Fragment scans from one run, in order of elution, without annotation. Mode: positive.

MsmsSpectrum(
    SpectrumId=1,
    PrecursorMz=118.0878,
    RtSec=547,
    peak_list=[(95.847, 8), (114.317, 19), (118.088, 100)]
)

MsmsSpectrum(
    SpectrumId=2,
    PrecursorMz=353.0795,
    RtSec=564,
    peak_list=[(181.130, 24), (186.145, 21), (225.017, 22), (244.040, 21), (307.254, 23), (334.305, 38), (351.177, 21), (351.220, 100), (351.260, 24), (353.082, 23)]
)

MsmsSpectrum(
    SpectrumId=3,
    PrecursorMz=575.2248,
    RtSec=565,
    peak_list=[(117.096, 9), (261.112, 46), (262.112, 10), (265.100, 8), (265.139, 17), (337.108, 100), (338.109, 14), (365.140, 66), (366.142, 23), (573.365, 11)]
)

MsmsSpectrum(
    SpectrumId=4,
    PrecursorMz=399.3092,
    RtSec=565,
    peak_list=[(101.064, 7), (125.093, 8), (190.908, 8), (191.931, 11), (234.134, 8), (327.223, 8), (337.106, 8), (339.127, 9), (397.328, 8), (399.309, 100)]
)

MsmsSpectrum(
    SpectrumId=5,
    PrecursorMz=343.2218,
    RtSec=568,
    peak_list=[(82.961, 17), (105.056, 32), (106.973, 19), (149.093, 17), (152.094, 16), (163.109, 100), (164.115, 30), (165.115, 18), (211.137, 16), (341.332, 29)]
)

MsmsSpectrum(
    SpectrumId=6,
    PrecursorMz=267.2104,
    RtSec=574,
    peak_list=[(101.089, 10), (125.084, 10), (175.215, 11), (207.256, 9), (211.158, 5), (231.186, 9), (236.188, 5), (244.046, 7), (249.192, 17), (267.210, 100)]
)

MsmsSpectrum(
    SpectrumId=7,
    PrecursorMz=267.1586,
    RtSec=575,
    peak_list=[(133.103, 8), (156.035, 8), (224.285, 8), (228.153, 10), (243.990, 10), (248.209, 9), (249.151, 13), (249.187, 7), (260.987, 7), (267.157, 100)]
)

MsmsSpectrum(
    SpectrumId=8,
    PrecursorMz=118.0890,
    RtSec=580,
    peak_list=[(98.270, 22), (106.525, 36), (118.089, 100)]
)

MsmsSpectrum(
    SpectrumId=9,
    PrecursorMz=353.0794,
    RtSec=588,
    peak_list=[(82.949, 17), (127.153, 18), (151.098, 23), (323.112, 15), (333.223, 19), (335.305, 18), (337.230, 18), (351.218, 100), (351.270, 17), (353.082, 23)]
)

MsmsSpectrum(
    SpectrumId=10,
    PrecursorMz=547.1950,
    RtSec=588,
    peak_list=[(137.109, 9), (211.110, 8), (233.082, 43), (293.297, 9), (305.180, 9), (337.106, 100), (338.108, 26), (339.110, 11), (340.113, 8), (545.389, 17)]
)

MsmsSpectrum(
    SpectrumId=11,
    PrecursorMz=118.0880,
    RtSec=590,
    peak_list=[(101.064, 15), (118.090, 100)]
)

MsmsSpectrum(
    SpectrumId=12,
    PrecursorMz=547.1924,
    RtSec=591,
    peak_list=[(98.082, 5), (211.097, 8), (211.186, 7), (233.079, 18), (305.138, 7), (335.003, 5), (337.004, 8), (337.106, 100), (337.190, 5), (338.109, 25)]
)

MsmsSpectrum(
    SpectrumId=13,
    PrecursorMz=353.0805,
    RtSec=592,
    peak_list=[(122.094, 31), (203.068, 35), (285.026, 30), (293.144, 44), (334.214, 33), (334.309, 31), (351.132, 32), (351.185, 31), (351.218, 100), (353.076, 58)]
)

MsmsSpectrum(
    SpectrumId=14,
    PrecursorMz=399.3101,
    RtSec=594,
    peak_list=[(101.112, 9), (161.955, 12), (190.911, 7), (217.045, 10), (233.095, 8), (263.024, 8), (335.343, 9), (358.148, 10), (397.321, 9), (399.311, 100)]
)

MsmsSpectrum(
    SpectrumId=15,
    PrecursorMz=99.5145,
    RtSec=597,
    peak_list=[(79.001, 22), (80.004, 15), (82.045, 12), (87.006, 36), (88.006, 90), (89.004, 21), (90.975, 12), (97.011, 100), (98.008, 36)]
)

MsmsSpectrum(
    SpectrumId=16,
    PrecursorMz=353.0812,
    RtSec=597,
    peak_list=[(80.950, 18), (90.989, 15), (152.104, 19), (230.142, 53), (231.140, 15), (237.149, 16), (268.875, 15), (301.708, 16), (351.185, 16), (353.081, 100)]
)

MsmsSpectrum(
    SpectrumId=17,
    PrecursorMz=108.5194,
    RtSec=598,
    peak_list=[(79.941, 25), (81.904, 24), (87.005, 75), (89.009, 9), (91.962, 17), (95.018, 30), (96.009, 40), (98.015, 100), (99.108, 9), (100.015, 17)]
)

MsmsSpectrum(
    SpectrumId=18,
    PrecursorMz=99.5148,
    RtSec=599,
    peak_list=[(78.000, 11), (79.001, 14), (84.995, 5), (87.006, 100), (88.006, 68), (89.004, 19), (90.009, 6), (96.011, 31), (97.011, 84), (98.010, 34)]
)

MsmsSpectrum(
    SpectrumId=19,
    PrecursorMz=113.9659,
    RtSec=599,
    peak_list=[(90.003, 3), (90.949, 9), (93.006, 3), (99.010, 3), (101.012, 3), (102.011, 3), (106.856, 3), (109.012, 3), (111.017, 3), (113.966, 100)]
)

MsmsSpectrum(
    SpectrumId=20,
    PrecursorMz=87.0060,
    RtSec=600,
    peak_list=[(77.999, 30), (87.007, 100)]
)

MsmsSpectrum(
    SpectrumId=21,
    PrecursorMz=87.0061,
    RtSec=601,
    peak_list=[(76.006, 15), (77.000, 7), (78.003, 16), (81.940, 7), (87.006, 100)]
)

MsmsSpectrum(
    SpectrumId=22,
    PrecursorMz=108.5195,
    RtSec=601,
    peak_list=[(77.002, 7), (78.001, 18), (86.009, 16), (87.006, 100), (90.948, 6), (95.014, 15), (96.011, 29), (98.016, 11), (99.016, 8)]
)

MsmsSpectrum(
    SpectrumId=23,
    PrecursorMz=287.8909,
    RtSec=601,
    peak_list=[(190.875, 45), (192.908, 28), (208.885, 30), (226.896, 28), (248.899, 50), (252.912, 27), (254.892, 34), (264.880, 29), (266.912, 62), (282.886, 100)]
)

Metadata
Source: Homo sapiens
Acquired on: maXis
Preparation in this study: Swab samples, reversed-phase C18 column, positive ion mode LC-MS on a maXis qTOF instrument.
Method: C18 column, positive mode, maXis
Material: swab, mouth
Project: Surferbiome Morocco
Tags: surferbiome, americangut
